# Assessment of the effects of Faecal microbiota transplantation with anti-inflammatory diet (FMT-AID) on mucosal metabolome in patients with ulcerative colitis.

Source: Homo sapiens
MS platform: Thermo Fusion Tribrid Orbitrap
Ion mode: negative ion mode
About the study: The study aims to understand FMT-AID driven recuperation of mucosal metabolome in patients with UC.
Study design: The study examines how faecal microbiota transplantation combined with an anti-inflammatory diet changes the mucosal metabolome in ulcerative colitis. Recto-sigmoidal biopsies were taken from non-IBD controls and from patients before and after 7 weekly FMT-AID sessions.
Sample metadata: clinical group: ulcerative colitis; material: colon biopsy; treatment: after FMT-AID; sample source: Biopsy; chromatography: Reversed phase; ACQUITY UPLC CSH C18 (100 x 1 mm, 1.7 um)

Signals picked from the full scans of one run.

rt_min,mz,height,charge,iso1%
5.46,478.1020,2.0e4,-,-
5.46,441.1724,1.9e4,-,-
5.46,186.0230,1.4e4,-,-
5.49,393.1787,9.7e4,1,20
5.49,394.0111,8.5e4,-,-
5.49,167.0325,7.8e4,-,-
5.49,348.0056,7.1e4,-,-
5.49,159.9390,6.6e4,-,-
5.49,261.0415,5.9e4,-,-
5.49,429.1551,5.3e4,-,-
5.49,407.0456,3.4e4,-,-
5.49,351.0138,2.9e4,-,-
5.49,161.9355,2.8e4,-,-
5.49,466.1215,2.8e4,-,-
5.49,287.0443,2.6e4,-,-
5.49,401.0285,1.6e4,-,-
5.49,254.0706,1.2e4,-,-
5.51,160.9354,2.6e5,-,-
5.51,450.0888,5.5e4,-,-
5.51,583.3610,3.0e4,-,-
5.51,272.1619,1.7e4,-,-
5.51,265.1198,1.3e4,-,-
5.54,306.0422,1.4e5,1,10
5.54,160.0767,1.3e5,-,-
5.54,326.0474,7.0e4,-,-
5.54,320.9773,3.0e4,-,-
5.54,296.0134,2.2e4,-,-
5.54,374.0300,1.8e4,-,-
5.54,382.9775,1.8e4,-,-
5.54,274.0315,1.5e4,-,-
5.54,615.2647,1.4e4,-,-
5.54,602.2803,1.4e4,-,-
5.57,464.2158,1.5e5,1,22
5.57,829.4811,2.9e4,-,-
5.57,513.3417,2.1e4,-,-
5.57,547.3164,1.7e4,-,-
5.57,532.2037,1.7e4,-,-
5.57,513.2690,1.7e4,-,-
5.57,468.3201,1.5e4,-,-
5.60,227.1403,2.1e5,1,11
5.60,291.1355,1.5e5,-,-
5.60,277.0656,9.8e4,-,-
5.60,803.3272,7.3e4,-,-
5.60,541.3003,6.7e4,-,-
5.60,400.1984,6.3e4,-,-
5.60,732.2899,3.4e4,-,-
5.60,295.1279,3.2e4,-,-
5.60,565.2639,3.1e4,-,-
5.60,346.1625,2.2e4,-,-
5.60,416.2159,1.7e4,-,-
5.60,345.0531,1.4e4,-,-
5.63,651.0984,1.8e5,1,20
5.63,328.1885,1.2e4,-,-
5.66,195.0524,1.6e5,-,-
5.66,257.9846,1.2e5,-,-
5.66,230.9655,1.1e5,-,-
5.66,497.1900,7.4e4,1,23
5.66,699.3812,2.5e4,-,-
5.66,293.1148,1.7e4,-,-
5.66,291.8654,1.4e4,-,-
5.66,497.5696,1.3e4,-,-
5.69,227.1039,1.2e5,-,-
5.69,342.0884,5.3e4,-,-
5.69,302.1362,4.4e4,-,-
5.69,426.0229,4.2e4,-,-
5.69,219.0875,3.9e4,-,-
5.69,544.2272,3.4e4,-,-
5.69,457.5864,3.1e4,-,-
5.69,279.0991,3.0e4,-,-
5.69,673.0804,3.0e4,-,-
5.69,259.0761,2.4e4,-,-
5.69,374.1576,1.9e4,-,-
5.69,277.8771,1.9e4,-,-
5.72,190.0512,9.5e4,-,-
5.72,249.0383,6.0e4,-,-
5.72,127.0400,4.1e4,-,-
5.72,388.1734,1.8e4,-,-
5.72,387.1893,1.7e4,-,-
5.72,163.0401,1.7e4,-,-
5.72,85.9464,1.4e4,-,-
5.72,329.8389,1.3e4,-,-
5.72,248.9001,1.3e4,-,-
5.72,420.8417,1.3e4,-,-
5.72,470.6699,1.2e4,-,-
5.75,526.1624,9.4e4,-,-
5.75,157.0506,4.7e4,-,-
5.75,428.2887,4.7e4,-,-
5.75,251.1140,3.4e4,-,-
5.75,261.1248,2.1e4,-,-
5.75,427.2206,1.9e4,-,-
5.75,291.0450,1.9e4,-,-
5.75,535.0382,1.3e4,-,-
5.75,176.0353,1.2e4,-,-
5.78,335.8914,5.8e4,-,-
5.78,275.8800,5.3e4,-,-
5.78,229.1559,4.4e4,-,-
5.78,219.0511,3.9e4,-,-
5.78,247.1091,2.1e4,-,-
5.78,314.1727,1.5e4,-,-
5.78,490.2318,1.4e4,-,-
